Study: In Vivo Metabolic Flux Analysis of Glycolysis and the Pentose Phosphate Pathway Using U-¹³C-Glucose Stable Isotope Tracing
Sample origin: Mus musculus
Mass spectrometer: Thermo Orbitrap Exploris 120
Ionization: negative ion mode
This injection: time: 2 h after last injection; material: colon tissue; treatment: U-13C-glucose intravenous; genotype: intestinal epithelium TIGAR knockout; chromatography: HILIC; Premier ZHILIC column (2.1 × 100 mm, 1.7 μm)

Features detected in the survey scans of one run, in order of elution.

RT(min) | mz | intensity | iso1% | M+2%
4.63 | 147.030 | 1.9e6 | - | -
4.63 | 191.020 | 1.4e6 | - | -
4.63 | 202.079 | 1.4e6 | 15 | -
4.63 | 129.019 | 1.3e6 | - | -
4.63 | 168.043 | 9.8e5 | - | -
4.63 | 171.006 | 9.3e5 | - | -
4.63 | 152.996 | 8.8e5 | - | -
4.63 | 78.959 | 8.5e5 | - | -
4.63 | 398.120 | 6.9e5 | 20 | -
4.63 | 912.326 | 5.1e5 | 43 | 14
4.63 | 78.958 | 3.2e5 | - | -
4.63 | 346.127 | 2.7e5 | - | -
4.63 | 887.240 | 2.5e5 | - | -
4.63 | 499.183 | 2.3e5 | 24 | -
4.64 | 113.036 | 1.2e6 | 12 | -
4.64 | 74.025 | 1.2e6 | - | -
4.64 | 245.090 | 8.9e5 | - | -
4.64 | 257.043 | 7.0e5 | - | -
4.64 | 201.071 | 6.4e5 | 14 | 10
4.64 | 655.224 | 6.3e5 | - | -
4.64 | 630.137 | 3.4e5 | - | -
4.64 | 245.114 | 3.2e5 | 19 | -
4.64 | 118.051 | 3.2e5 | - | -
4.64 | 173.093 | 3.0e5 | - | -
4.64 | 90.028 | 2.6e5 | - | -
4.64 | 265.033 | 2.3e5 | - | -
4.64 | 292.072 | 2.3e5 | - | -
4.64 | 388.149 | 1.4e6 | 19 | 4
4.64 | 428.109 | 7.7e5 | - | -
4.64 | 114.020 | 6.2e5 | - | -
4.64 | 88.040 | 4.8e5 | - | -
4.64 | 243.077 | 4.8e5 | - | -
4.64 | 770.301 | 4.0e5 | 30 | -
4.64 | 832.301 | 3.6e5 | 47 | -
4.64 | 287.994 | 2.4e5 | - | -
4.64 | 1027.403 | 2.4e5 | 43 | -
4.64 | 136.033 | 2.3e5 | - | -
4.65 | 305.135 | 9.7e5 | 14 | -
4.65 | 203.087 | 6.7e5 | - | -
4.65 | 187.109 | 6.6e5 | 11 | -
